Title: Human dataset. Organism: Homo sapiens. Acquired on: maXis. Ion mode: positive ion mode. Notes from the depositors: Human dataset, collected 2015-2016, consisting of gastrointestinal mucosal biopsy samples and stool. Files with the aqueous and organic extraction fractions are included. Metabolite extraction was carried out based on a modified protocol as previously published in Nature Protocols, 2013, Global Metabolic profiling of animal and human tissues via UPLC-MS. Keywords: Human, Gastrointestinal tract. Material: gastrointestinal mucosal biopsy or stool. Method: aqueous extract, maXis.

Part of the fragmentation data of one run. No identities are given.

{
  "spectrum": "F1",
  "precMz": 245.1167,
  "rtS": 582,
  "moz": [72.9295, 85.8943, 98.0578, 101.9446, 114.9577, 117.9574, 118.9193, 124.0885, 136.9304, 137.9781, 140.8914, 146.0764, 150.9451, 154.9464, 161.0852, 165.1138, 168.8919, 168.9559, 172.9928, 173.1080, 174.9484, 176.9630, 180.9534, 191.0913, 192.9560, 200.9179, 209.0038, 210.9683],
  "rel_int": [0.10, 0.07, 0.08, 0.09, 0.12, 0.08, 0.33, 0.13, 0.16, 0.12, 0.08, 0.09, 1.00, 0.09, 0.10, 0.10, 0.08, 0.37, 0.09, 0.09, 0.10, 0.09, 0.08, 0.09, 0.10, 0.08, 0.10, 0.09]
}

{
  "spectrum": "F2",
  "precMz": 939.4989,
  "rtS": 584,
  "moz": [110.0743, 225.1253, 241.0910, 259.1079, 339.2856, 340.2956, 389.1801, 411.0155, 457.2002, 475.2155, 487.2791, 489.2285, 490.0420, 490.2281, 491.2294, 544.7357, 601.2388, 657.2509, 675.2564, 676.2761, 683.8872, 713.9976, 796.4558, 802.7537, 871.4573, 907.4739, 921.5097, 939.4998],
  "rel_int": [0.24, 0.21, 0.13, 0.16, 0.28, 0.26, 0.17, 0.16, 0.30, 0.22, 0.24, 0.77, 0.15, 0.21, 0.15, 0.15, 0.18, 0.13, 0.17, 0.19, 0.14, 0.14, 0.14, 0.13, 0.14, 0.22, 0.15, 1.00]
}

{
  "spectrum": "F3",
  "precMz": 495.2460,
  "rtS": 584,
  "moz": [154.9402, 155.0056, 156.9646, 158.9704, 174.9689, 184.0720, 199.9346, 209.1103, 210.9925, 212.0005, 212.9891, 231.0006, 232.8834, 246.9763, 249.0099, 256.9620, 290.9746, 298.0789, 303.2172, 320.3233, 328.0879, 395.8040, 421.1867, 449.2370, 463.2140, 464.2119, 493.2679, 495.2414],
  "rel_int": [0.14, 0.14, 0.49, 0.16, 0.19, 0.14, 0.14, 0.15, 0.21, 0.14, 0.51, 0.77, 0.14, 0.14, 0.14, 0.20, 0.14, 0.16, 0.19, 0.23, 0.13, 0.13, 0.13, 0.23, 1.00, 0.21, 0.14, 0.57]
}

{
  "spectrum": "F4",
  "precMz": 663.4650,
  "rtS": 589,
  "moz": [110.0722, 149.0865, 166.0665, 172.1065, 186.9214, 239.9582, 310.0476, 310.9980, 332.0177, 333.1320, 360.9895, 415.3011, 415.9666, 441.0912, 451.3913, 451.7254, 468.5150, 477.9880, 483.9370, 521.1988, 558.2095, 570.1408, 579.1338, 582.9573, 597.2870, 622.0272, 631.3998, 663.4587],
  "rel_int": [0.10, 0.12, 0.10, 0.10, 0.09, 0.10, 0.11, 0.09, 0.12, 0.11, 0.10, 0.10, 0.10, 0.10, 0.11, 0.11, 0.11, 0.12, 0.10, 0.10, 0.10, 0.11, 0.11, 0.10, 0.10, 0.53, 0.10, 1.00]
}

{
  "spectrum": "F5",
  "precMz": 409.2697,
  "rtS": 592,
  "moz": [64.0766, 93.0697, 109.1023, 112.9987, 114.0072, 127.1455, 133.9579, 153.1551, 168.9979, 169.0251, 170.0302, 170.1616, 180.0071, 186.9296, 188.9240, 247.9342, 273.0985, 290.0010, 295.8635, 313.2061, 313.2765, 319.8984, 327.0753, 341.2419, 348.0617, 349.0910, 359.2308, 392.9500],
  "rel_int": [0.09, 0.05, 0.08, 1.00, 0.08, 0.05, 0.07, 0.05, 0.06, 0.96, 0.10, 0.05, 0.06, 0.06, 0.05, 0.07, 0.06, 0.07, 0.05, 0.05, 0.05, 0.06, 0.06, 0.05, 0.07, 0.06, 0.07, 0.06]
}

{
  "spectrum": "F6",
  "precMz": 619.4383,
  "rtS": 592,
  "moz": [248.9785, 267.9397, 269.9426, 287.9503, 289.9429, 311.9460, 329.9558, 331.9525, 333.9505, 349.9646, 351.9604, 352.9448, 393.9709, 395.9644, 413.9747, 415.9736, 416.9571, 455.9863, 457.9775, 475.9923, 477.9895, 478.9811, 495.9976, 540.0073, 541.0096, 558.0155, 559.0209, 619.4321],
  "rel_int": [0.05, 0.07, 0.08, 0.06, 0.05, 0.06, 0.07, 0.09, 0.08, 0.07, 0.11, 0.05, 0.22, 0.07, 0.18, 0.09, 0.05, 0.16, 0.08, 0.29, 0.36, 0.08, 0.05, 1.00, 0.11, 0.31, 0.07, 0.14]
}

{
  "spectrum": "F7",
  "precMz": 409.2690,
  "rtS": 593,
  "moz": [74.0779, 94.9877, 95.0811, 112.9999, 115.0061, 135.1145, 140.9930, 150.9446, 151.0149, 163.1581, 169.0255, 170.0297, 233.0200, 243.9516, 262.8688, 273.0887, 287.0666, 294.8610, 296.0207, 313.1075, 318.8456, 323.2274, 329.3757, 341.2082, 348.3326, 365.8611, 380.7105, 383.1765],
  "rel_int": [0.07, 0.14, 0.05, 1.00, 0.08, 0.09, 0.06, 0.04, 0.05, 0.05, 0.71, 0.05, 0.04, 0.05, 0.05, 0.05, 0.04, 0.05, 0.04, 0.04, 0.04, 0.06, 0.05, 0.04, 0.05, 0.05, 0.05, 0.05]
}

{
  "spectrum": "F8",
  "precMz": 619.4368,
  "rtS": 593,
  "moz": [125.9893, 191.9542, 269.9358, 287.9457, 289.9435, 290.9303, 291.9434, 292.9210, 311.9451, 329.9586, 331.9534, 349.9622, 351.9601, 353.9538, 373.9652, 391.9737, 393.9683, 395.9683, 413.9765, 415.9757, 455.9883, 457.9810, 475.9934, 477.9881, 540.0045, 541.0106, 558.0140, 619.4369],
  "rel_int": [0.05, 0.04, 0.08, 0.05, 0.05, 0.04, 0.07, 0.04, 0.07, 0.07, 0.13, 0.04, 0.06, 0.06, 0.04, 0.04, 0.20, 0.06, 0.10, 0.10, 0.16, 0.09, 0.24, 0.43, 1.00, 0.12, 0.26, 0.18]
}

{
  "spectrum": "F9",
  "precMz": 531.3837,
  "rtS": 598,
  "moz": [125.9678, 150.9457, 162.9524, 168.9548, 206.9693, 210.9620, 223.1079, 224.9819, 232.9623, 294.7927, 338.0649, 340.0916, 342.8387, 348.1249, 364.8378, 366.9240, 373.0336, 380.8892, 411.9376, 415.1920, 447.2159, 447.4170, 451.2020, 473.1877, 475.2141, 489.2370, 490.7691, 531.3842],
  "rel_int": [0.08, 0.27, 0.07, 0.10, 0.10, 0.07, 0.07, 0.11, 0.08, 0.07, 0.07, 0.07, 0.07, 0.08, 0.07, 0.07, 0.08, 0.07, 0.07, 0.20, 0.15, 0.07, 0.08, 0.09, 0.09, 0.12, 0.08, 1.00]
}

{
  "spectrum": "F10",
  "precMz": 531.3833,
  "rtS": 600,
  "moz": [146.0908, 150.9438, 168.9539, 177.9569, 186.9684, 209.0038, 246.8983, 304.2194, 306.8842, 321.2214, 330.8800, 339.2236, 365.2408, 401.9568, 415.1921, 416.9227, 426.2665, 431.9599, 447.2186, 471.2253, 472.2919, 475.2140, 476.2186, 489.2383, 508.6037, 509.0750, 529.3689, 531.3866],
  "rel_int": [0.11, 0.26, 0.16, 0.11, 0.21, 0.11, 0.10, 0.11, 0.11, 0.11, 0.12, 0.11, 0.11, 0.11, 0.19, 0.11, 0.12, 0.11, 0.10, 0.16, 0.10, 0.19, 0.16, 0.20, 0.10, 0.11, 0.12, 1.00]
}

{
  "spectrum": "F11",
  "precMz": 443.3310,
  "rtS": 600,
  "moz": [95.0830, 134.9803, 136.9212, 143.9959, 147.9683, 153.9962, 154.9287, 170.0215, 174.9774, 188.0387, 193.9909, 212.8422, 214.8679, 232.9410, 244.0356, 246.9137, 257.2714, 261.1292, 267.9818, 274.8708, 286.8913, 313.2659, 319.8343, 346.8672, 350.1292, 361.1770, 441.2387, 443.3314],
  "rel_int": [0.09, 0.09, 0.14, 0.11, 0.08, 0.09, 0.08, 0.09, 0.08, 0.09, 0.09, 0.09, 0.08, 0.08, 0.11, 0.08, 0.08, 0.12, 0.09, 0.11, 0.09, 0.10, 0.09, 0.10, 0.09, 0.09, 0.21, 1.00]
}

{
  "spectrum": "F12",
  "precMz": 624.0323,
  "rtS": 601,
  "moz": [393.9688, 475.9933, 477.9892, 540.0060, 558.0159, 622.0291],
  "rel_int": [0.04, 0.03, 0.05, 0.11, 0.04, 1.00]
}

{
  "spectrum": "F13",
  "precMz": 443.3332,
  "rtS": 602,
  "moz": [115.0061, 136.9191, 153.9814, 165.1624, 168.9496, 169.0239, 172.9247, 179.0685, 210.9678, 222.9180, 224.9283, 241.8951, 260.9460, 260.9750, 261.1364, 279.0974, 313.2943, 314.8885, 323.2263, 326.8055, 361.1598, 369.1003, 379.1956, 382.0515, 387.2582, 395.1470, 415.2191, 443.3320],
  "rel_int": [0.09, 0.14, 0.09, 0.10, 0.08, 0.10, 0.07, 0.09, 0.09, 0.09, 0.09, 0.08, 0.10, 0.08, 0.07, 0.09, 0.08, 0.09, 0.07, 0.10, 0.09, 0.08, 0.07, 0.10, 0.10, 0.07, 0.08, 1.00]
}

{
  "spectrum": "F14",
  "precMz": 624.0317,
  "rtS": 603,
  "moz": [393.9686, 477.9879, 540.0083, 558.0163, 622.0295],
  "rel_int": [0.04, 0.05, 0.13, 0.04, 1.00]
}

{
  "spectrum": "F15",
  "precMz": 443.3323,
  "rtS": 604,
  "moz": [95.0870, 136.9357, 156.8770, 171.0268, 176.9866, 184.9458, 186.9650, 189.1649, 209.0183, 215.0285, 233.0414, 245.0254, 263.0949, 265.0030, 271.9389, 287.9408, 305.9194, 314.9380, 316.9580, 323.8405, 325.8097, 333.0740, 345.9191, 355.0549, 364.8266, 413.4863, 434.7858, 443.3317],
  "rel_int": [0.07, 0.06, 0.06, 0.06, 0.06, 0.06, 0.06, 0.07, 0.06, 0.06, 0.06, 0.07, 0.06, 0.06, 0.07, 0.06, 0.07, 0.06, 0.07, 0.07, 0.06, 0.06, 0.06, 0.06, 0.06, 0.07, 0.07, 1.00]
}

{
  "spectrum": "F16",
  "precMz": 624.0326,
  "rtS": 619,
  "moz": [393.9706, 477.9889, 540.0043, 558.0164, 622.0283],
  "rel_int": [0.04, 0.05, 0.15, 0.04, 1.00]
}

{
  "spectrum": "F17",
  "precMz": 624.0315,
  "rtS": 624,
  "moz": [393.9693, 475.9930, 477.9880, 540.0054, 558.0159, 622.0293, 624.0334],
  "rel_int": [0.03, 0.04, 0.06, 0.13, 0.05, 1.00, 0.04]
}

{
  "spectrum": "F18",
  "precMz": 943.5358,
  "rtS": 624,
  "moz": [203.0308, 226.0819, 311.1070, 341.2340, 341.3000, 342.3085, 477.2207, 491.2495, 509.2587, 541.2621, 571.2119, 585.2239, 603.2498, 627.2277, 660.2623, 677.2703, 679.2294, 681.8848, 688.4017, 695.5768, 698.1064, 699.0424, 854.4443, 911.4921, 922.5287, 926.5251, 941.5219, 943.5278],
  "rel_int": [0.16, 0.16, 0.17, 0.17, 0.41, 0.28, 0.28, 0.51, 0.17, 0.16, 0.16, 0.23, 0.46, 0.20, 0.18, 0.20, 0.17, 0.18, 0.18, 0.16, 0.15, 0.18, 0.18, 0.18, 0.18, 0.18, 0.29, 1.00]
}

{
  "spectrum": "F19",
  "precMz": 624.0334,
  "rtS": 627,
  "moz": [477.9883, 540.0059, 558.0161, 622.0289, 624.0373],
  "rel_int": [0.05, 0.12, 0.04, 1.00, 0.03]
}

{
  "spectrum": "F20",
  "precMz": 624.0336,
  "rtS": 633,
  "moz": [477.9887, 540.0052, 558.0155, 622.0295, 624.0316],
  "rel_int": [0.06, 0.14, 0.05, 1.00, 0.03]
}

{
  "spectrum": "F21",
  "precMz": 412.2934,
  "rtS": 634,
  "moz": [109.0972, 124.9247, 142.9995, 168.9618, 169.0238, 173.9943, 174.9459, 190.9098, 192.0141, 204.9752, 217.0059, 277.0896, 282.9041, 286.8612, 293.1808, 295.1845, 303.8067, 304.0878, 311.1990, 320.8106, 329.2001, 341.6755, 342.2312, 343.2076, 344.0709, 359.2464, 376.3188, 377.3185],
  "rel_int": [0.11, 0.13, 0.12, 0.11, 0.24, 0.10, 0.11, 0.14, 0.13, 0.11, 0.11, 0.12, 0.12, 0.11, 0.24, 0.11, 0.12, 0.12, 0.13, 0.11, 0.17, 0.12, 0.10, 0.10, 0.11, 0.19, 1.00, 0.26]
}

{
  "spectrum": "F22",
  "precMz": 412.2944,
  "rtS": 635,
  "moz": [96.9945, 112.9990, 139.0877, 168.9531, 169.0265, 170.0034, 170.0267, 174.9854, 185.0460, 210.8956, 213.0747, 226.0724, 234.9044, 249.1235, 254.1051, 280.9792, 292.1096, 306.1039, 311.1851, 323.0852, 331.2024, 334.1209, 342.2311, 376.3177, 377.3239, 378.3340, 379.3295, 397.1554],
  "rel_int": [0.07, 0.21, 0.07, 0.12, 0.08, 0.08, 0.09, 0.07, 0.07, 0.07, 0.08, 0.07, 0.08, 0.08, 0.07, 0.08, 0.08, 0.07, 0.10, 0.07, 0.07, 0.07, 0.08, 1.00, 0.25, 0.12, 0.07, 0.07]
}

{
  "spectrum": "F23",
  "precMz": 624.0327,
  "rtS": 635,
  "moz": [455.9873, 477.9894, 540.0033, 558.0154, 622.0294, 624.0356],
  "rel_int": [0.03, 0.05, 0.14, 0.04, 1.00, 0.04]
}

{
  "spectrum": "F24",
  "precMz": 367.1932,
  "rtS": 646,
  "moz": [97.9677, 104.9983, 119.0140, 123.0079, 131.0190, 133.0332, 135.1123, 140.0094, 145.0325, 146.0717, 159.0457, 169.0162, 171.0308, 171.1133, 177.0602, 181.0555, 183.0696, 188.0388, 199.9291, 210.0518, 224.0368, 227.0717, 233.9112, 249.0775, 289.1275, 335.1076, 350.1928, 367.1915],
  "rel_int": [0.11, 0.10, 0.10, 0.06, 0.07, 0.08, 0.06, 0.06, 0.08, 0.06, 0.08, 0.06, 0.10, 0.06, 0.06, 0.08, 0.08, 0.07, 0.06, 0.06, 0.07, 0.07, 0.06, 0.06, 0.06, 0.06, 0.06, 1.00]
}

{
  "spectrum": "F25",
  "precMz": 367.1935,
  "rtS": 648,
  "moz": [77.0833, 105.0021, 106.0044, 111.9798, 115.9788, 119.0174, 133.0323, 145.0319, 152.0120, 153.0592, 154.0629, 188.9733, 193.0441, 209.0480, 217.9656, 218.0626, 219.0719, 220.8872, 221.0529, 227.0603, 231.0722, 237.0805, 238.0844, 250.0856, 258.0926, 267.0856, 311.1297, 367.1937],
  "rel_int": [0.07, 0.10, 0.11, 0.06, 0.11, 0.06, 0.06, 0.10, 0.10, 0.07, 0.07, 0.06, 0.06, 0.17, 0.07, 0.10, 0.10, 0.06, 0.06, 0.19, 0.08, 0.09, 0.09, 0.06, 0.07, 0.06, 0.11, 1.00]
}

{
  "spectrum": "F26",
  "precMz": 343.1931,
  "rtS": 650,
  "moz": [104.9987, 109.1075, 110.9761, 117.0663, 128.9814, 134.1031, 141.0119, 143.0661, 165.0173, 173.0672, 175.8895, 181.0533, 187.0793, 193.0546, 200.0472, 202.0479, 207.1750, 211.0651, 241.1281, 247.1452, 250.0856, 301.1862, 303.2171, 304.1307, 304.8759, 325.1839, 337.2085, 343.1936],
  "rel_int": [0.05, 0.05, 0.11, 0.05, 0.05, 0.05, 0.05, 0.06, 0.05, 0.05, 0.05, 0.07, 0.05, 0.08, 0.06, 0.08, 0.05, 0.07, 0.05, 0.05, 0.06, 0.05, 0.05, 0.06, 0.05, 0.07, 0.05, 1.00]
}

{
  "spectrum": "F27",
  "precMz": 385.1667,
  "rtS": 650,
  "moz": [111.9826, 122.9792, 131.0052, 136.9940, 150.9833, 155.9924, 158.1033, 172.0961, 173.0293, 175.8737, 178.9981, 196.9908, 203.0138, 205.0206, 205.9993, 242.0220, 251.1631, 263.1077, 282.1814, 305.2618, 325.1956, 327.2111, 328.8775, 343.1934, 344.1933, 356.1244, 361.2035, 383.3130],
  "rel_int": [0.14, 0.08, 0.08, 0.08, 0.11, 0.08, 0.08, 0.08, 0.09, 0.09, 0.08, 0.08, 0.08, 0.11, 0.09, 0.09, 0.08, 0.10, 0.08, 0.08, 0.10, 0.13, 0.09, 1.00, 0.23, 0.08, 0.23, 0.08]
}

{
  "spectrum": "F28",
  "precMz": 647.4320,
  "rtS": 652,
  "moz": [327.2151, 328.2175, 343.1937, 344.1977, 361.2048, 362.2071, 367.1933],
  "rel_int": [0.06, 0.04, 1.00, 0.19, 0.19, 0.05, 0.06]
}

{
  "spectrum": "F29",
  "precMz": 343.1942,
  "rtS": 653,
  "moz": [97.9711, 107.0809, 110.9717, 119.0158, 143.0113, 144.9844, 153.0197, 165.0190, 175.0814, 181.0622, 187.0467, 191.1794, 193.0591, 211.0580, 233.0897, 239.0930, 265.1144, 269.2216, 287.2441, 319.1937, 320.2023, 321.2240, 322.2336, 332.2173, 337.2032, 338.2116, 341.1788, 343.1919],
  "rel_int": [0.12, 0.21, 0.09, 0.12, 0.08, 0.09, 0.08, 0.09, 0.12, 0.09, 0.12, 0.08, 0.13, 0.15, 0.08, 0.10, 0.09, 0.11, 0.15, 0.40, 0.20, 0.12, 0.12, 0.08, 0.41, 0.15, 0.11, 1.00]
}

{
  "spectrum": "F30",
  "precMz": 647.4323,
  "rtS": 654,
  "moz": [161.1327, 287.2424, 327.2143, 328.2152, 337.1991, 341.1980, 343.1931, 344.1960, 345.1981, 361.2033, 362.2078, 367.1926, 368.1958, 629.4525],
  "rel_int": [0.03, 0.03, 0.10, 0.04, 0.05, 0.05, 1.00, 0.33, 0.06, 0.28, 0.07, 0.27, 0.07, 0.06]
}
